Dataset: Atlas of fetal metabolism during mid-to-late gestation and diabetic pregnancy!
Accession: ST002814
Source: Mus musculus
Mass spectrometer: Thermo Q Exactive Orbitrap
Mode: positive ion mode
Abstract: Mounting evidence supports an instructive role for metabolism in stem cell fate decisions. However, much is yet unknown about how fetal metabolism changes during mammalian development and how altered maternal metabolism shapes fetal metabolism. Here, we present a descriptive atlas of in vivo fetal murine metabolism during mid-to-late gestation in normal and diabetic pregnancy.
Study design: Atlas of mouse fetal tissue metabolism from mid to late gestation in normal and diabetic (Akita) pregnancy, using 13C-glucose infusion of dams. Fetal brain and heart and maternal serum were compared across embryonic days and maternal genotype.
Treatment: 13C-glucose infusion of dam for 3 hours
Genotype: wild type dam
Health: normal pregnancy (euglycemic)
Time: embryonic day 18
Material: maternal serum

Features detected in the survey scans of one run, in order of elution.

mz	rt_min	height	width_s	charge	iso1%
538.7955	18.16	5.2e3	50	-	-
210.0713	18.16	4.5e3	79	-	-
212.0111	18.22	3.3e4	40	-	-
378.8722	18.22	1.8e4	303	-	-
296.9168	18.22	1.5e4	140	-	-
206.9428	18.22	1.4e4	280	-	-
290.9167	18.22	9.8e3	158	-	-
250.9322	18.22	8.6e3	193	-	-
274.9093	18.22	8.0e3	93	-	-
544.8014	18.22	6.1e3	119	-	-
238.1790	18.22	5.8e3	214	-	-
328.9087	18.22	5.5e3	192	-	-
219.0260	18.22	4.7e3	36	-	-
128.9532	18.28	1.8e5	313	-	-
168.9455	18.28	1.1e5	183	-	-
140.9710	18.28	3.7e4	300	-	-
234.9169	18.28	2.7e4	140	-	-
390.8755	18.28	1.7e4	179	-	-
175.1184	18.28	1.7e4	207	-	-
318.8992	18.28	8.1e3	108	-	-
277.1979	18.28	7.6e3	196	-	-
540.8292	18.28	6.4e3	108	-	-
552.8336	18.28	6.1e3	282	-	-
284.9191	18.28	5.6e3	189	-	-
358.9168	18.28	5.4e3	93	-	-
528.8266	18.28	4.8e3	72	-	-
444.8445	18.28	4.3e3	29	-	-
211.0668	18.28	3.9e3	32	-	-
198.1484	18.28	3.7e3	93	-	-
438.8376	18.34	2.1e4	273	-	-
434.8653	18.34	1.7e4	200	-	-
274.9351	18.34	1.3e4	126	-	-
228.9501	18.34	1.3e4	300	-	-
186.9113	18.34	8.7e3	143	-	-
180.9634	18.34	8.4e3	276	-	-
380.8973	18.34	6.0e3	199	-	-
236.8981	18.34	4.1e3	32	-	-
186.1232	18.40	4.6e3	179	-	-
226.9034	18.40	4.2e3	61	-	-
360.8639	18.40	4.1e3	36	-	-
416.8543	18.40	4.0e3	36	-	-
196.1172	18.40	3.8e3	29	-	-
212.1252	18.46	2.6e4	25	-	-
290.2676	18.46	6.6e3	165	-	-
391.9096	18.46	4.6e3	97	-	-
212.0592	18.52	3.5e4	43	-	-
262.9370	18.52	1.1e4	293	-	-
468.8527	18.52	6.9e3	227	-	-
362.0216	18.52	5.7e3	133	-	-
176.1275	18.52	3.5e3	25	-	-
147.0759	18.58	6.6e3	308	-	-
95.0606	18.58	4.8e3	122	-	-
212.1747	18.64	3.7e4	50	-	-
362.8961	18.64	1.5e4	296	-	-
522.8210	18.64	6.6e3	231	-	-
236.9974	18.64	5.9e3	210	-	-
118.1001	18.64	5.7e3	207	-	-
161.0496	18.64	4.2e3	25	-	-
150.0262	18.64	3.8e3	22	-	-
164.9295	18.70	2.7e4	299	-	-
367.9098	18.70	1.0e4	296	-	-
212.1355	18.70	8.4e3	97	-	-
432.2360	18.70	4.7e3	97	-	-
112.0757	18.70	4.5e3	54	-	-
187.0957	18.70	3.7e3	29	-	-
91.0539	18.76	4.1e3	72	-	-
216.1589	18.76	3.6e3	25	-	-
462.8552	18.82	6.1e3	282	-	-
189.1479	18.82	4.6e3	129	-	-
180.1013	18.82	4.2e3	47	-	-
288.1945	18.82	4.0e3	119	-	-
221.9788	18.82	3.8e3	25	-	-
212.0741	18.88	8.9e3	115	-	-
212.0144	18.94	2.9e4	32	-	-
212.0707	18.94	7.5e3	36	-	-
394.8729	18.94	5.6e3	157	-	-
117.0658	18.94	5.1e3	304	-	-
212.0618	19.00	3.6e4	86	-	-
236.1116	19.00	4.6e3	68	-	-
406.8858	19.06	1.6e4	289	-	-
384.9038	19.06	1.2e4	292	-	-
159.9952	19.06	7.6e3	293	-	-
524.8552	19.06	7.2e3	285	-	-
191.1272	19.06	3.7e3	36	-	-
142.9477	19.12	4.1e4	303	-	-
177.1480	19.12	3.8e3	43	-	-
198.1228	19.12	3.5e3	32	-	-
322.9024	19.12	3.5e3	43	-	-
106.9716	19.18	8.7e3	303	-	-
133.0968	19.18	7.2e3	289	-	-
186.1063	19.18	4.5e3	25	-	-
212.0573	19.24	2.3e4	22	-	-
306.9270	19.24	8.4e3	296	-	-
476.8500	19.24	5.7e3	143	-	-
118.0509	19.24	5.2e3	157	-	-
266.9137	19.24	4.5e3	83	-	-
172.1690	19.24	4.4e3	235	-	-
313.9324	19.30	5.9e3	286	-	-
242.9061	19.30	5.5e3	147	-	-
218.9479	19.36	2.9e4	296	-	-
